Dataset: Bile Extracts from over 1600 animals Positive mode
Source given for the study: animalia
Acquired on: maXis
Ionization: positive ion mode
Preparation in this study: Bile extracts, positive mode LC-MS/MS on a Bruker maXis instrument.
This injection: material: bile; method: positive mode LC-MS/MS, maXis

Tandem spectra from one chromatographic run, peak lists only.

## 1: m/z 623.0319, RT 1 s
{"msms": [[125.993,359],[204.974,333],[269.935,411],[274.935,325],[287.945,367],[289.943,543],[290.928,366],[291.941,354],[311.948,351],[331.956,856],[333.951,356],[351.961,846],[352.941,342],[353.952,448],[393.972,2309],[395.966,446],[413.976,1419],[415.969,1378],[455.987,1919],[457.985,649],[475.993,2133],[477.990,3461],[478.981,469],[494.006,324],[540.007,10000],[541.007,1261],[558.017,2685],[559.017,513],[623.032,8773]]}

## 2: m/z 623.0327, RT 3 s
{"msms": [[125.993,351],[204.974,430],[248.978,345],[269.936,359],[287.947,571],[289.942,836],[290.926,493],[311.946,403],[329.956,570],[331.952,1186],[333.947,385],[349.962,403],[351.961,875],[352.941,341],[353.956,402],[354.938,356],[373.963,443],[391.972,361],[393.970,2425],[395.965,442],[413.978,1432],[415.971,1548],[416.953,345],[455.987,1931],[457.982,764],[475.992,2575],[477.988,4022],[478.984,561],[540.006,9934],[541.010,1016],[558.018,3627],[559.018,390],[623.032,10000]]}

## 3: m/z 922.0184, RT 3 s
{"msms": [[301.140,712],[643.991,639],[922.018,10000]]}

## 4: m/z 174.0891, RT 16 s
{"msms": [[97.095,309],[98.072,713],[117.054,435],[126.068,10000],[127.056,1049],[127.075,1087],[142.126,610]]}

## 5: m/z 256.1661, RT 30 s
{"msms": [[99.059,1198],[110.109,1288],[111.052,2361],[121.109,1467],[139.091,1253],[140.068,1896],[142.050,1253],[142.089,3684],[154.090,5565],[155.083,1449],[161.116,1288],[164.095,1253],[166.128,1270],[172.099,1593],[183.111,10000],[184.091,2684],[185.115,1216],[196.115,1628],[202.123,1198],[212.113,1575],[213.125,6996],[225.143,1395]]}

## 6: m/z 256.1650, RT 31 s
{"msms": [[121.061,2481],[122.065,2926],[126.075,4037],[126.108,3000],[128.107,2555],[138.023,2519],[142.088,7741],[154.094,9295],[178.100,3593],[183.116,10000],[184.081,4742],[184.101,7074],[185.097,3260],[195.140,3074],[199.067,3704],[202.103,2593],[208.111,3628],[208.134,2629],[210.122,2629],[213.115,6334],[214.118,2741],[223.006,2741],[226.125,4519],[238.133,2741],[254.161,2555],[254.244,2815],[256.165,8219]]}

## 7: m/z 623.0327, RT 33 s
{"msms": [[204.975,345],[247.935,331],[269.940,432],[287.950,497],[289.946,649],[290.928,490],[291.940,482],[311.949,422],[329.958,513],[331.952,1350],[333.949,324],[349.965,333],[351.960,1074],[353.956,510],[373.962,502],[393.966,2098],[395.963,377],[413.973,1738],[415.971,1640],[455.986,1890],[457.985,674],[475.994,2519],[477.989,4144],[478.988,543],[540.006,10000],[541.008,1331],[558.016,3119],[559.019,394],[623.033,9059]]}

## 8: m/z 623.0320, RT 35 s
{"msms": [[125.994,424],[245.935,329],[248.981,356],[269.936,363],[287.946,668],[289.942,681],[290.931,483],[291.937,528],[309.950,363],[311.947,338],[329.953,350],[331.953,1410],[333.946,548],[349.966,476],[351.959,909],[352.945,383],[353.954,498],[371.972,423],[373.967,367],[393.971,2317],[395.966,418],[413.978,1647],[415.972,1264],[416.957,385],[455.988,2185],[457.987,714],[475.992,2311],[476.994,365],[477.989,3775],[478.985,654],[540.006,10000],[541.011,1117],[558.018,3412],[559.019,414],[623.032,9425]]}

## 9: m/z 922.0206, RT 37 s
{"msms": [[282.958,505],[288.982,491],[297.165,513],[677.889,667],[922.015,10000]]}

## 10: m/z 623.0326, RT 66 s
{"msms": [[125.995,581],[204.976,352],[245.935,323],[269.936,446],[287.949,527],[289.942,791],[290.930,355],[291.942,373],[309.950,321],[311.947,383],[329.957,505],[331.951,1122],[333.948,318],[349.961,338],[351.961,834],[352.948,416],[353.958,577],[373.964,534],[391.973,413],[393.967,2283],[395.967,473],[413.978,1562],[415.971,1631],[455.989,2420],[457.982,612],[475.993,2178],[477.989,4129],[478.986,615],[540.007,10000],[541.009,1217],[558.018,3248],[559.020,416],[623.032,9406]]}

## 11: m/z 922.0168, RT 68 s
{"msms": [[218.042,529],[298.111,509],[301.160,481],[677.956,676],[789.974,899],[922.014,10000]]}

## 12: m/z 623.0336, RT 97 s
{"msms": [[125.995,323],[204.977,379],[245.937,364],[269.935,483],[287.945,433],[289.942,806],[290.923,418],[291.939,475],[292.925,336],[329.958,396],[331.954,1065],[333.945,412],[349.965,343],[351.961,1208],[352.945,422],[353.954,484],[373.966,439],[391.974,394],[393.972,2134],[395.964,479],[411.980,326],[413.975,1429],[415.971,1256],[416.961,412],[455.989,1998],[457.983,617],[475.992,2422],[477.987,3922],[478.993,666],[540.004,10000],[541.009,1002],[558.015,3264],[559.024,366],[623.033,9409]]}

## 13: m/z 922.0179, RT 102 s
{"msms": [[350.313,520],[622.030,1203],[789.984,520],[922.022,10000]]}

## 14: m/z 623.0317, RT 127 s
{"msms": [[125.996,331],[204.976,358],[245.936,379],[247.934,395],[269.938,362],[287.948,384],[289.945,846],[290.926,672],[291.939,497],[292.923,426],[329.953,396],[331.953,1370],[333.950,395],[349.964,423],[351.958,1080],[352.945,463],[353.957,504],[373.965,622],[393.970,2238],[395.965,599],[413.973,1577],[415.974,1544],[416.955,370],[455.986,2385],[456.991,317],[457.985,800],[475.992,2396],[477.988,4257],[478.978,354],[494.007,343],[540.006,10000],[541.008,1215],[558.017,4015],[559.019,509],[602.025,317],[623.031,9500]]}

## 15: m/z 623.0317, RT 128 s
{"msms": [[125.994,346],[245.939,308],[248.983,328],[269.939,521],[274.935,321],[287.945,397],[289.941,817],[290.929,390],[291.934,491],[292.924,362],[309.953,314],[329.956,367],[331.954,1212],[333.949,382],[349.967,301],[351.961,818],[353.959,522],[373.964,510],[393.970,2535],[395.969,568],[411.980,329],[413.975,1602],[415.973,1432],[455.986,2084],[457.980,835],[475.992,2199],[477.989,3799],[478.989,446],[540.006,10000],[541.009,1168],[558.017,3316],[559.019,359],[623.032,8664]]}

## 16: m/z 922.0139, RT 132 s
{"msms": [[565.963,497],[922.009,10000]]}

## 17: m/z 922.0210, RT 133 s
{"msms": [[301.136,803],[870.721,517],[922.013,10000]]}

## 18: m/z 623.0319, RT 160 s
{"msms": [[125.994,373],[204.974,368],[269.935,505],[287.948,562],[289.943,686],[290.926,430],[291.936,509],[329.959,442],[331.949,1077],[333.948,356],[351.961,818],[352.941,348],[353.953,369],[373.962,389],[393.970,2186],[395.958,447],[413.977,1627],[415.969,1200],[416.964,467],[455.986,1981],[457.987,664],[475.994,2575],[477.987,4214],[478.986,665],[540.006,9518],[541.006,1176],[558.018,3179],[559.016,487],[623.033,10000]]}

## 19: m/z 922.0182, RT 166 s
{"msms": [[301.071,2367],[326.842,554],[534.963,502],[562.826,532],[677.938,659],[922.017,10000]]}

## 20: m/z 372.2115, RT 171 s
{"msms": [[100.035,535],[126.067,1032],[138.068,675],[156.996,753],[169.056,551],[185.130,830],[199.144,721],[225.126,582],[247.909,667],[248.923,528],[252.948,667],[256.162,582],[263.837,543],[274.158,1055],[288.966,636],[292.105,900],[292.166,10000],[293.165,1956],[296.186,551],[313.943,737],[324.126,1179],[324.180,1591],[340.183,4111],[341.190,636],[355.963,528]]}

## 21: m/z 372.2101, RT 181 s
{"msms": [[106.074,570],[107.088,843],[126.060,750],[138.073,789],[141.094,812],[142.077,562],[149.097,1155],[167.110,671],[168.087,867],[181.079,523],[185.120,718],[188.110,1085],[199.131,773],[210.960,656],[214.925,578],[247.935,617],[257.129,804],[268.883,531],[274.139,991],[278.119,734],[278.155,836],[279.156,624],[292.078,609],[292.112,1389],[292.167,10000],[293.162,757],[310.180,578],[324.161,703],[324.199,1561],[329.959,624],[340.182,3083],[372.207,3403]]}

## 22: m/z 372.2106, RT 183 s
{"msms": [[107.050,557],[107.088,699],[110.106,573],[128.072,565],[137.105,549],[141.090,557],[149.097,927],[155.009,549],[156.073,879],[163.118,636],[167.023,612],[167.114,542],[174.100,746],[176.111,573],[205.047,542],[238.082,573],[243.181,542],[245.028,565],[249.119,565],[250.053,565],[274.157,761],[292.167,10000],[293.163,2041],[306.170,557],[310.160,1028],[324.187,3706],[340.176,1437],[341.188,864],[342.189,738],[354.211,628],[372.207,3154]]}

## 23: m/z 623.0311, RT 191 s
{"msms": [[125.994,499],[204.974,410],[267.939,323],[269.933,370],[287.950,572],[289.944,825],[290.930,463],[291.944,348],[311.948,543],[329.958,425],[331.951,1281],[333.946,427],[349.965,432],[351.957,997],[352.940,377],[353.954,419],[371.966,327],[373.961,419],[393.969,2444],[395.963,492],[413.977,1747],[415.972,1590],[416.958,414],[455.988,1912],[457.982,768],[475.995,2179],[476.995,473],[477.991,3949],[478.991,585],[539.875,399],[540.006,10000],[541.010,1419],[558.018,3760],[559.017,458],[623.031,9204]]}

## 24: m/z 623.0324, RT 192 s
{"msms": [[125.994,371],[204.976,338],[247.931,384],[287.946,542],[289.944,767],[290.926,420],[311.947,363],[329.957,376],[331.949,889],[333.948,497],[349.963,502],[351.960,858],[352.947,377],[353.954,595],[373.962,468],[391.975,319],[393.970,2542],[395.969,367],[413.977,1148],[415.970,1399],[416.964,316],[455.988,1860],[457.986,571],[475.992,2746],[477.988,3791],[478.983,508],[540.006,10000],[541.008,1388],[557.906,323],[558.015,3367],[559.025,526],[623.033,9133]]}

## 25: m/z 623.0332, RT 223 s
{"msms": [[125.994,603],[204.975,589],[245.935,415],[269.935,585],[274.933,467],[287.946,498],[289.942,747],[290.932,353],[291.940,529],[292.927,412],[309.951,366],[311.945,489],[329.958,444],[331.950,1305],[333.947,361],[349.964,464],[351.961,1101],[353.957,531],[373.961,541],[391.972,429],[393.969,3047],[395.967,490],[413.976,1439],[414.965,349],[415.971,1623],[455.986,2653],[457.984,702],[475.998,2537],[477.990,4118],[478.986,462],[539.868,388],[540.005,10000],[541.010,1514],[558.017,3917],[559.021,432],[623.033,9373]]}

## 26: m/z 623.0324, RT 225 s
{"msms": [[125.995,414],[204.974,429],[269.938,601],[287.948,536],[289.942,758],[290.926,539],[291.938,348],[311.940,391],[329.954,480],[331.951,1485],[333.949,484],[351.961,1101],[352.947,418],[353.957,723],[354.945,346],[371.961,343],[393.970,2464],[395.963,443],[411.979,355],[413.974,1855],[415.973,1457],[416.954,431],[455.987,2270],[457.983,784],[475.994,2760],[477.990,4596],[478.991,626],[540.005,9672],[541.008,1310],[558.018,3697],[559.016,635],[623.032,10000]]}

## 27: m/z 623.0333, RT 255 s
{"msms": [[125.993,445],[247.936,438],[269.938,559],[274.936,404],[287.949,469],[289.942,681],[290.933,434],[291.938,496],[292.921,482],[309.952,586],[311.945,417],[329.956,502],[331.954,1502],[333.942,421],[351.966,740],[352.943,585],[353.954,581],[373.962,668],[393.970,2617],[395.965,592],[411.984,462],[413.978,1830],[414.966,400],[415.970,1489],[416.959,428],[455.987,2369],[457.982,839],[475.991,2981],[477.988,4519],[478.980,636],[494.001,406],[540.006,10000],[541.009,1343],[558.014,3495],[559.018,476],[623.031,9492]]}

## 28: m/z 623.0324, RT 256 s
{"msms": [[125.993,343],[247.937,385],[269.942,551],[287.949,596],[289.945,1092],[290.930,344],[291.936,407],[309.951,386],[311.947,463],[329.960,736],[331.953,1373],[333.950,577],[351.959,1031],[352.945,510],[353.951,662],[371.971,336],[373.960,432],[393.970,2663],[395.967,614],[411.977,358],[413.976,1978],[414.970,342],[415.970,1455],[455.985,2013],[457.976,642],[475.993,2407],[477.988,4262],[478.987,512],[494.006,409],[540.005,10000],[541.006,1504],[558.016,3359],[559.015,554],[623.034,9984]]}

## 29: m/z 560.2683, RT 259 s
{"msms": [[105.945,403],[129.071,564],[156.177,420],[209.038,403],[214.129,397],[230.156,437],[287.044,391],[288.062,391],[369.156,420],[373.185,414],[464.946,449],[498.256,420],[524.223,564],[560.261,10000]]}

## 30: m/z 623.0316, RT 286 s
{"msms": [[125.994,346],[204.975,414],[245.940,394],[269.937,520],[287.946,611],[289.944,697],[290.921,340],[291.939,590],[309.947,489],[329.956,516],[331.953,1316],[333.952,492],[349.968,364],[351.964,859],[353.952,621],[373.965,561],[391.979,305],[393.970,2017],[395.970,474],[411.978,365],[413.978,1519],[414.964,370],[415.969,1542],[416.954,326],[455.988,2264],[456.987,332],[457.986,925],[475.993,2479],[477.987,3326],[478.997,430],[540.007,10000],[541.006,1183],[558.017,3576],[559.013,468],[602.020,347],[623.031,7862]]}

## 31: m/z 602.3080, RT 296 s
{"msms": [[141.079,475],[156.120,504],[249.152,490],[270.937,475],[281.100,568],[295.131,511],[381.201,582],[410.327,547],[449.211,525],[566.285,674],[602.315,10000]]}

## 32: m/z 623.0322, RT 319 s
{"msms": [[125.991,324],[243.940,329],[245.936,328],[269.938,539],[287.946,535],[289.939,882],[290.935,361],[291.943,666],[311.945,469],[329.958,520],[331.950,1012],[333.951,350],[351.960,1172],[353.955,573],[371.968,390],[373.965,420],[393.972,3112],[395.966,456],[411.982,386],[413.978,1707],[415.973,2037],[416.958,435],[455.988,2139],[456.999,380],[457.988,945],[475.995,2610],[476.995,392],[477.987,3469],[478.972,515],[540.004,10000],[541.006,1716],[558.016,3471],[559.020,326],[602.033,582],[623.035,9317]]}

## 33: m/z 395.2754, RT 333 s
{"msms": [[159.118,811],[163.109,1124],[171.122,800],[173.102,858],[185.127,1656],[187.070,892],[203.100,904],[297.248,904],[304.234,834],[309.177,1287],[335.231,823],[343.928,858],[353.223,1321],[354.226,1228],[357.175,1263],[393.271,881],[393.315,800],[395.275,10000]]}

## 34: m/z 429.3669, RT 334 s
{"msms": [[184.073,433],[397.044,329],[397.152,336],[397.208,301],[397.245,340],[397.341,10000],[398.343,3486],[399.339,447],[426.337,379],[427.327,948],[427.367,837],[429.368,7598]]}

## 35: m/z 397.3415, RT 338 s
{"msms": [[125.094,353],[133.073,317],[133.104,371],[154.969,403],[194.949,322],[285.125,326],[285.977,317],[306.269,317],[395.284,788],[397.341,10000]]}

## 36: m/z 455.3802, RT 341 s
{"msms": [[164.057,356],[178.959,316],[313.148,336],[344.328,324],[423.356,10000],[424.361,2771],[425.363,356],[453.268,392],[453.309,360],[453.361,931],[455.385,8955]]}

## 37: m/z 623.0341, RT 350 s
{"msms": [[245.934,566],[248.981,525],[269.939,511],[287.945,639],[289.942,1023],[290.928,441],[309.951,442],[311.945,610],[329.952,523],[331.955,1529],[332.940,431],[333.952,461],[349.964,591],[351.962,1305],[352.945,373],[353.946,465],[371.971,382],[373.964,455],[391.977,419],[393.923,403],[393.969,2307],[395.956,421],[413.976,2030],[414.962,519],[415.973,1652],[455.987,2209],[457.983,901],[475.994,2595],[477.990,4764],[478.982,527],[539.890,391],[540.004,10000],[541.014,1103],[558.018,3342],[559.021,551],[623.033,8641]]}

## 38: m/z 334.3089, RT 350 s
{"msms": [[151.106,746],[153.085,379],[185.105,395],[217.122,357],[223.129,368],[290.234,539],[290.285,3206],[291.236,491],[291.286,395],[304.260,389],[334.306,10000]]}

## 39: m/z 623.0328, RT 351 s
{"msms": [[125.995,428],[168.000,356],[245.922,363],[248.974,443],[269.938,630],[274.928,430],[287.944,629],[289.945,717],[290.926,714],[291.939,570],[292.920,351],[329.962,466],[331.951,1159],[332.950,363],[333.950,538],[351.957,1100],[353.945,599],[354.940,375],[373.961,543],[391.978,537],[393.969,2332],[395.970,525],[413.977,1237],[415.972,1222],[416.963,411],[455.988,2678],[457.975,589],[475.994,2671],[476.998,360],[477.988,4344],[478.991,615],[540.004,10000],[541.013,1330],[558.016,3558],[559.023,739],[623.030,8363]]}

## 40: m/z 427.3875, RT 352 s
{"msms": [[159.043,228],[208.076,228],[240.182,255],[304.179,242],[393.345,752],[394.307,232],[394.354,671],[411.355,248],[425.251,359],[425.361,1279],[427.385,10000]]}
